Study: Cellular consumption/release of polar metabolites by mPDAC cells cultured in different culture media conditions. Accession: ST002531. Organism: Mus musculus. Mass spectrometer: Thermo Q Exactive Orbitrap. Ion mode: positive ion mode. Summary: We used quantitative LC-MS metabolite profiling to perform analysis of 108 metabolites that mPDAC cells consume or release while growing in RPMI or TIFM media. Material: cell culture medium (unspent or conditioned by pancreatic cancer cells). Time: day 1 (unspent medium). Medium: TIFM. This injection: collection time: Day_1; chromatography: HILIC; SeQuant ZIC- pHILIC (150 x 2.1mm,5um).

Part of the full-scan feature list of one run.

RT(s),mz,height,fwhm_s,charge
443,172.061,3.3e5,10,-
443,292.151,1.9e5,8,-
443,268.151,1.1e5,10,-
443,174.097,9.2e4,31,-
443,175.108,7.2e4,29,-
443,167.013,6.7e4,16,-
443,240.110,5.4e4,7,-
443,231.135,4.9e4,25,-
443,181.015,4.8e4,13,-
443,190.085,4.2e4,7,-
444,178.123,3.3e5,49,-
444,138.095,2.2e5,11,-
444,136.043,1.0e5,48,-
444,302.148,8.6e4,40,-
444,405.201,7.2e4,37,-
444,171.121,5.9e4,19,-
444,131.082,4.5e4,11,-
444,104.081,4.3e4,14,-
444,212.165,4.1e4,10,-
446,209.115,1.4e5,8,-
446,179.056,1.4e5,13,-
446,245.150,9.4e4,52,-
446,391.962,4.9e4,14,-
446,161.093,4.2e4,10,-
447,161.074,2.5e5,8,-
447,167.113,1.2e5,13,-
447,212.106,1.1e5,10,-
447,228.099,9.2e4,17,-
447,134.091,8.9e4,8,-
447,246.244,7.9e4,32,-
447,132.066,6.9e4,24,-
447,192.062,6.4e4,12,-
447,152.057,5.7e4,14,-
447,332.150,4.4e4,18,-
447,512.417,4.3e4,8,-
447,280.155,3.8e4,10,-
448,152.102,2.8e5,8,-
448,301.172,1.1e5,17,-
448,223.150,1.0e5,19,-
448,179.049,9.1e4,16,-
